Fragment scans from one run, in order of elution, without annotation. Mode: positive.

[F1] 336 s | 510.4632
```text
59.0624/153
104.1052/6
120.0370/9
184.0732/23
301.1463/9
452.3857/6
452.4020/25
469.3211/32
469.3408/12
475.3605/9
492.3461/24
493.4104/30
493.4916/8
510.4608/999
```

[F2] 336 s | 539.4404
```text
59.0635/222
88.1135/379
105.0295/46
149.1006/36
261.1191/54
452.4104/57
481.2645/98
495.3044/68
522.3912/70
522.4397/44
522.4815/58
522.5365/70
537.7480/27
539.4382/999
```

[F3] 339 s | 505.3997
```text
59.0629/168
149.0228/11
392.2899/41
409.1639/12
445.1152/17
447.3707/22
487.4150/8
488.3589/25
505.3967/999
```

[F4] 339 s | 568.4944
```text
88.1120/292
207.1075/41
241.2057/44
290.1407/49
341.3050/162
439.1989/60
510.2122/65
510.3492/65
550.4419/50
551.3198/219
551.3413/118
551.4427/118
551.4739/34
568.4943/999
```

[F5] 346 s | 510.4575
```text
59.0628/186
102.1301/16
119.0308/13
184.0689/71
220.0831/12
232.1351/18
452.4020/51
469.3038/17
469.3282/78
469.3409/72
493.2584/62
493.3957/18
510.4611/999
```

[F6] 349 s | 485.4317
```text
59.0624/274
140.1435/21
175.1230/15
396.3721/24
414.3916/21
425.1225/24
425.3305/26
432.3555/16
450.4548/15
467.3510/22
468.3416/14
468.3999/55
469.3868/19
485.4285/999
```

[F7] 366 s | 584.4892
```text
167.1061/242
185.1170/114
213.1117/56
225.0047/35
296.2299/27
412.3636/43
437.4008/519
465.3923/448
493.3822/45
507.3281/68
521.4583/42
549.4576/97
567.4577/198
584.4835/999
```

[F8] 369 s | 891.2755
```text
59.0628/43
184.0720/19
614.5229/18
717.5872/127
888.4382/5
891.2744/999
```

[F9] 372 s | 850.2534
```text
223.0646/27
266.9983/35
281.0498/69
297.0812/31
341.0204/71
355.0693/283
371.1003/240
429.0879/110
445.1189/143
503.1046/52
519.1347/32
577.1183/22
815.2108/114
850.2498/999
```

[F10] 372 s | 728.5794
```text
184.0728/263
556.5032/194
680.4986/342
681.5011/53
717.5902/999
718.5903/155
728.5748/455
```

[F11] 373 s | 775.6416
```text
184.0736/213
717.5893/999
775.6429/169
```

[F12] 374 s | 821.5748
```text
556.4980/95
556.5188/35
680.4991/224
739.5692/999
821.5727/993
```

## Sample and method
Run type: standard
Material: lipid standards
Method: QTOF positive mode
Project: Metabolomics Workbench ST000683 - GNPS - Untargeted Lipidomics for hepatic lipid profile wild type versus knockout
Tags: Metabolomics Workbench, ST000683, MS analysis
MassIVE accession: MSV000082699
